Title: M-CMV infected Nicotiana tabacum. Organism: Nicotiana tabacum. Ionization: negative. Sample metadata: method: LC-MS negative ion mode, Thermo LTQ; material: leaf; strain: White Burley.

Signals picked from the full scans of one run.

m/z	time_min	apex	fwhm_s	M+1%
518.9	0.71	1.6e3	6	-
676.0	0.71	1.5e3	5	-
541.0	0.71	1.5e3	5	-
379.9	0.71	1.4e3	3	-
487.2	0.71	1.4e3	4	-
570.2	0.71	1.3e3	6	-
560.7	0.71	1.2e3	4	-
642.8	0.71	9.3e2	3	-
175.1	0.72	4.9e3	4	-
318.9	0.72	4.3e3	8	-
195.0	0.72	3.3e3	5	-
292.7	0.72	2.8e3	5	-
518.2	0.72	2.1e3	2	-
155.1	0.72	2.1e3	6	-
519.9	0.72	2.0e3	6	-
170.2	0.72	1.9e3	6	-
484.4	0.72	1.9e3	5	-
345.9	0.72	1.8e3	6	-
325.9	0.72	1.8e3	4	-
475.9	0.72	1.8e3	2	-
690.2	0.72	1.8e3	4	-
463.1	0.72	1.7e3	5	-
499.1	0.72	1.7e3	6	-
334.0	0.72	1.7e3	7	-
443.2	0.72	1.6e3	5	-
460.0	0.72	1.6e3	4	-
576.9	0.72	1.5e3	3	-
141.1	0.72	1.4e3	16	-
555.0	0.72	1.4e3	6	-
490.1	0.72	1.3e3	3	-
702.0	0.72	1.3e3	3	-
350.0	0.72	1.1e3	3	-
482.0	0.72	1.1e3	5	-
406.9	0.72	1.1e3	6	-
362.8	0.73	2.5e3	5	-
456.1	0.73	2.3e3	2	-
154.1	0.73	2.2e3	5	-
236.1	0.73	2.1e3	6	-
382.9	0.73	2.0e3	6	-
194.0	0.73	1.8e3	8	-
564.0	0.73	1.5e3	2	-
475.0	0.73	1.4e3	4	-
312.0	0.73	1.3e3	4	-
237.9	0.73	1.2e3	6	-
109.1	0.73	9.9e2	7	-
111.1	0.73	3.6e3	12	-
300.2	0.73	3.0e3	8	-
357.0	0.73	2.9e3	4	-
392.1	0.73	2.7e3	6	-
418.2	0.73	2.2e3	5	-
438.9	0.73	2.1e3	3	-
456.8	0.73	2.0e3	7	-
273.0	0.73	1.8e3	7	-
485.1	0.73	1.7e3	2	-
432.0	0.73	1.6e3	3	-
468.9	0.73	1.4e3	4	-
469.9	0.73	1.3e3	3	-
493.8	0.73	1.3e3	4	-
214.3	0.73	1.3e3	3	-
414.1	0.73	1.1e3	4	-
156.3	0.73	1.1e3	4	-
314.1	0.73	1.1e3	7	-
545.5	0.73	1.1e3	4	-
530.1	0.73	1.0e3	3	-
360.8	0.74	4.6e3	7	-
508.9	0.74	2.6e3	7	-
494.9	0.74	2.0e3	4	-
479.6	0.74	1.7e3	4	-
295.0	0.74	1.7e3	2	-
550.0	0.74	1.6e3	5	-
537.9	0.74	1.6e3	3	-
575.0	0.74	1.5e3	3	-
760.5	0.74	7.4e2	2	-
356.6	0.75	4.1e3	5	-
298.1	0.75	3.3e3	6	-
552.8	0.75	3.2e3	2	39
492.2	0.75	3.0e3	4	-
310.3	0.75	2.4e3	6	-
521.2	0.75	2.2e3	2	-
536.9	0.75	1.9e3	5	-
535.0	0.75	1.9e3	5	-
590.9	0.75	1.7e3	4	-
450.9	0.75	1.6e3	6	-
290.0	0.75	1.6e3	3	-
595.7	0.75	1.6e3	3	-
633.0	0.75	1.4e3	3	-
617.3	0.75	1.3e3	2	-
282.1	0.75	1.2e3	7	-
614.6	0.75	1.1e3	3	-
671.0	0.75	1.1e3	3	-
594.7	0.75	9.1e2	3	-
599.5	0.75	8.8e2	2	-
679.0	0.75	8.2e2	4	-
645.3	0.75	7.6e2	4	-
461.0	0.76	4.1e3	2	-
334.9	0.76	3.4e3	5	-
316.1	0.76	3.3e3	4	-
256.3	0.76	3.1e3	8	-
492.9	0.76	2.9e3	4	-
478.1	0.76	2.8e3	3	-
489.1	0.76	2.0e3	2	-
274.1	0.76	1.6e3	7	-
474.4	0.76	1.2e3	3	-
425.8	0.76	7.2e2	3	-
626.9	0.76	7.0e2	3	-
629.3	0.76	6.0e2	4	-
352.9	0.77	3.1e3	6	-
296.2	0.77	2.2e3	6	-
477.0	0.77	1.7e3	6	-
552.4	0.77	1.6e3	2	-
520.7	0.77	1.5e3	2	-
258.0	0.77	1.3e3	5	-
550.8	0.77	1.2e3	4	-
376.1	0.77	1.1e3	3	-
662.2	0.77	6.6e2	2	-
241.2	0.77	3.1e3	6	-
344.7	0.77	1.7e3	3	-
490.5	0.77	1.5e3	3	-
276.1	0.77	1.4e3	6	-
430.4	0.77	1.3e3	8	-
532.0	0.77	1.1e3	4	-
306.7	0.77	1.0e3	5	-
524.0	0.77	9.1e2	5	-
531.4	0.77	8.2e2	3	-
297.0	0.78	2.2e3	8	-
374.4	0.78	1.9e3	3	-
539.0	0.78	9.5e2	3	-
144.2	0.79	4.6e3	3	-
236.7	0.79	4.4e3	19	-
317.9	0.79	1.3e3	3	-
332.2	0.79	1.2e3	4	-
382.0	0.79	8.1e2	4	-
86.3	0.80	3.5e3	2	-
204.1	0.80	1.9e3	2	-
188.1	0.81	4.0e3	3	-
190.2	0.81	1.2e3	2	-
309.9	0.81	9.5e2	5	-
440.0	0.81	1.9e3	4	-
418.6	0.81	1.3e3	4	-
683.2	0.82	4.3e3	2	31
379.1	0.82	4.1e3	2	29
721.3	0.82	3.5e3	1	-
377.1	0.82	3.4e3	2	-
423.8	0.82	2.9e3	5	-
437.0	0.82	2.4e3	3	34
759.3	0.82	1.7e3	1	28
521.0	0.82	1.5e3	2	-
743.3	0.82	1.4e3	2	38
497.7	0.82	1.2e3	2	-
401.0	0.82	1.1e3	5	-
578.0	0.82	1.0e3	2	-
442.8	0.82	9.1e2	5	-
527.8	0.82	8.7e2	3	-
276.4	0.82	8.3e2	5	-
558.8	0.82	7.4e2	2	-
478.8	0.83	3.9e3	2	40
422.2	0.83	2.4e3	3	-
480.8	0.83	1.7e3	3	-
705.3	0.83	1.7e3	1	-
436.4	0.83	1.1e3	1	-
475.1	0.83	8.6e2	2	-
603.7	0.83	8.5e2	2	-
311.8	0.83	7.0e2	9	-
541.2	0.83	6.9e2	4	-
336.4	0.83	6.5e2	3	-
206.3	0.84	1.1e3	5	-
339.7	0.84	1.1e3	5	-
368.3	0.84	6.9e2	4	-
499.6	0.84	6.6e2	2	-
285.4	0.85	7.0e2	4	-
98.2	0.85	4.0e3	16	-
237.7	0.85	9.4e2	3	-
252.0	0.86	1.1e3	13	-
309.0	0.89	1.5e3	3	-
260.1	0.90	4.6e3	3	-
303.9	0.90	2.7e3	2	-
282.6	0.90	9.9e2	2	-
215.1	0.90	2.1e3	3	-
204.1	0.90	9.7e2	4	-
264.9	0.91	1.9e3	3	-
237.9	0.91	7.2e2	13	-
156.2	0.91	7.2e2	7	-
360.7	0.92	6.0e2	8	-
310.8	0.94	3.3e3	7	-
118.2	0.94	2.0e3	14	-
234.1	0.94	1.1e3	3	-
351.0	0.94	5.9e2	4	-
350.1	0.94	7.8e2	4	-
375.0	0.94	7.5e2	3	-
279.6	0.94	6.8e2	3	-
252.7	0.97	1.1e3	4	-
251.6	0.97	6.8e2	5	-
382.2	0.97	6.2e2	4	-
282.4	1.00	6.8e2	2	-
322.7	1.00	1.7e3	3	-
327.1	1.01	3.1e3	2	17
243.0	1.02	8.6e2	3	-
393.1	1.03	4.3e3	4	17
305.1	1.03	1.6e3	2	-
218.2	1.03	1.2e3	5	-
392.2	1.04	2.1e3	3	-
342.1	1.05	9.8e2	3	-
172.1	1.06	2.5e3	6	-
86.4	1.06	1.9e3	5	-
270.2	1.06	1.1e3	3	-
325.1	1.06	9.1e2	3	-
204.2	1.06	8.8e2	2	-
403.1	1.06	8.6e2	5	-
271.2	1.06	6.7e2	6	-
311.9	1.06	6.2e2	5	-
249.1	1.07	3.9e3	2	-
359.2	1.07	3.7e3	2	22
302.9	1.07	2.8e3	2	-
242.0	1.07	2.7e3	2	-
331.0	1.07	2.4e3	2	14
493.2	1.07	2.4e3	2	32
338.2	1.07	2.3e3	2	-
417.1	1.07	2.1e3	3	43
459.1	1.07	1.7e3	2	-
551.2	1.07	1.4e3	1	33
214.0	1.07	1.3e3	2	-
401.1	1.07	1.2e3	2	-
567.3	1.07	1.2e3	3	-
685.3	1.07	1.1e3	2	27
477.2	1.07	9.8e2	2	35
701.1	1.07	9.2e2	2	25
248.2	1.07	7.7e2	2	-
314.0	1.07	7.5e2	3	-
358.2	1.07	7.2e2	3	-
371.1	1.07	6.9e2	4	-
368.2	1.07	5.6e2	7	-
405.1	1.08	3.0e3	2	21
148.1	1.08	2.4e3	3	-
268.1	1.08	1.7e3	2	-
404.1	1.08	1.6e3	2	-
342.4	1.08	1.5e3	2	-
326.5	1.08	1.1e3	4	-
311.1	1.08	8.7e2	5	-
206.1	1.08	8.2e2	3	-
429.2	1.08	6.9e2	2	29
518.2	1.08	6.3e2	1	-
245.0	1.09	1.4e3	2	-
160.3	1.09	1.1e3	4	-
308.1	1.09	1.0e3	2	-
202.1	1.09	7.4e2	3	-
368.8	1.10	9.4e2	4	-
373.1	1.10	1.6e3	2	-
419.1	1.10	1.5e3	3	14
437.1	1.10	1.2e3	2	-
279.0	1.11	4.2e3	4	-
297.2	1.11	1.6e3	9	-
989.2	1.12	7.0e2	3	23
503.3	1.13	6.1e2	2	-
252.5	1.14	6.6e2	6	-
156.0	1.16	8.8e2	3	-
296.3	1.16	8.1e2	7	-
267.0	1.16	2.2e3	3	-
313.1	1.16	2.2e3	2	23
404.1	1.16	1.5e3	2	-
260.9	1.16	7.3e2	5	-
203.0	1.17	4.9e3	2	-
437.1	1.17	1.7e3	2	27
465.7	1.17	1.2e3	3	28
445.3	1.17	1.0e3	1	22
303.1	1.17	9.9e2	2	-
216.1	1.17	8.5e2	2	-
258.1	1.17	5.7e2	2	-
281.1	1.18	2.8e3	2	-
358.0	1.18	2.1e3	2	26
294.9	1.18	1.9e3	2	-
317.3	1.18	1.5e3	2	-
302.1	1.18	1.4e3	2	-
331.1	1.18	1.1e3	2	-
280.1	1.18	1.0e3	2	-
274.1	1.18	8.8e2	2	-
394.8	1.18	8.6e2	3	-
371.9	1.18	8.1e2	2	-
150.1	1.19	2.7e3	6	-
278.6	1.19	2.5e3	13	-
225.9	1.21	2.0e3	3	-
285.7	1.21	1.6e3	3	18
330.0	1.21	1.2e3	5	-
341.2	1.22	1.3e3	5	-
629.4	1.25	6.1e2	2	-
242.1	1.26	2.7e3	4	-
437.2	1.26	9.5e2	5	-
380.2	1.26	8.3e2	3	-
320.0	1.26	7.1e2	5	-
419.1	1.26	7.7e2	5	-
327.9	1.27	1.1e3	3	-
343.8	1.27	7.0e2	3	-
300.1	1.27	6.6e2	4	-
217.1	1.29	1.3e3	3	-
360.1	1.29	8.2e2	2	-
467.2	1.29	6.7e2	2	-
319.4	1.29	6.2e2	12	-
208.1	1.30	2.3e3	3	-
250.3	1.31	1.1e3	4	-
222.2	1.32	3.2e3	6	-
170.1	1.32	2.6e3	3	-
285.2	1.32	2.1e3	2	-
328.4	1.32	1.8e3	4	-
353.2	1.32	1.2e3	2	-
341.1	1.32	1.1e3	2	-
344.2	1.32	7.8e2	2	-
142.1	1.33	3.6e3	2	-
501.2	1.33	1.6e3	2	-
286.1	1.33	8.2e2	2	-
351.1	1.33	8.0e2	3	23
305.0	1.33	7.2e2	3	-
611.2	1.33	6.2e2	2	-
358.1	1.35	5.8e2	2	-
291.2	1.36	1.4e3	3	-
234.1	1.36	1.2e3	2	-
315.2	1.36	1.1e3	2	-
405.2	1.36	7.5e2	2	-
314.4	1.36	7.3e2	5	-
385.1	1.36	6.3e2	3	-
311.1	1.36	5.9e2	3	-
315.0	1.37	3.8e3	3	14
200.1	1.37	1.3e3	3	-
327.2	1.37	1.1e3	3	-
160.3	1.37	9.7e2	13	-
433.3	1.37	5.7e2	2	-
486.9	1.37	3.9e3	2	19
289.0	1.37	3.3e3	2	20
343.0	1.37	1.6e3	2	-
415.2	1.37	9.5e2	3	-
399.2	1.37	7.9e2	2	-
299.1	1.37	7.0e2	8	-
192.2	1.38	2.2e3	5	-
265.0	1.38	1.1e3	3	-
367.0	1.38	7.7e2	3	-
250.8	1.39	4.4e3	2	15
242.0	1.39	2.8e3	3	-
249.1	1.39	2.7e3	2	-
205.0	1.39	2.2e3	3	-
323.2	1.39	1.9e3	2	34
267.2	1.39	1.9e3	2	-
344.1	1.39	1.9e3	1	-
423.3	1.39	1.7e3	1	15
217.1	1.39	1.3e3	4	-
513.2	1.39	1.3e3	2	-
313.1	1.39	1.2e3	2	-
381.2	1.39	1.0e3	2	-
320.2	1.39	1.0e3	2	-
497.3	1.39	8.6e2	2	-
366.3	1.39	8.6e2	2	-
439.4	1.39	8.2e2	2	-
629.5	1.39	6.3e2	3	-
419.2	1.40	1.6e3	3	22
301.1	1.40	9.6e2	5	-
345.2	1.40	9.0e2	2	-
248.1	1.40	6.3e2	5	-
321.1	1.40	5.8e2	5	-
350.4	1.40	5.8e2	3	-
317.3	1.40	6.9e2	3	-
82.4	1.40	6.0e2	12	-
727.3	1.41	7.4e2	2	-
437.1	1.42	2.2e3	2	-
302.0	1.42	9.3e2	2	-
359.0	1.42	8.1e2	2	-
240.1	1.42	7.8e2	2	-
236.3	1.43	2.9e3	4	-
280.2	1.43	2.4e3	3	-
254.2	1.43	2.2e3	5	-
336.8	1.43	1.0e3	2	-
300.1	1.43	9.1e2	3	-
317.9	1.43	6.9e2	5	-
293.1	1.44	2.3e3	4	-
210.1	1.44	1.4e3	3	-
421.1	1.44	1.3e3	2	-
140.1	1.44	8.0e2	3	-
326.5	1.44	8.5e2	2	-
459.8	1.45	2.6e3	1	24
271.1	1.45	2.6e3	2	15
340.1	1.45	8.4e2	3	-
405.0	1.45	8.0e2	2	-
310.4	1.45	5.8e2	6	-
372.3	1.46	6.0e2	4	-
216.1	1.47	2.9e3	2	-
277.1	1.47	1.1e3	3	-
206.2	1.47	1.1e3	3	-
316.0	1.47	6.4e2	6	-
267.1	1.48	2.4e3	2	19
176.1	1.48	7.1e2	3	-
190.1	1.48	5.9e2	15	-
154.0	1.49	1.9e3	3	-
309.1	1.49	1.4e3	5	-
278.5	1.49	1.3e3	7	-
500.3	1.49	1.9e3	3	-
292.3	1.49	6.1e2	7	-
500.1	1.50	1.0e3	4	-
351.1	1.50	7.9e2	4	-
515.2	1.51	2.6e3	2	22
335.2	1.51	1.1e3	2	38
257.1	1.51	9.9e2	6	-
323.2	1.52	7.9e2	3	-
111.2	1.53	2.3e3	6	-
194.0	1.53	6.8e2	43	-
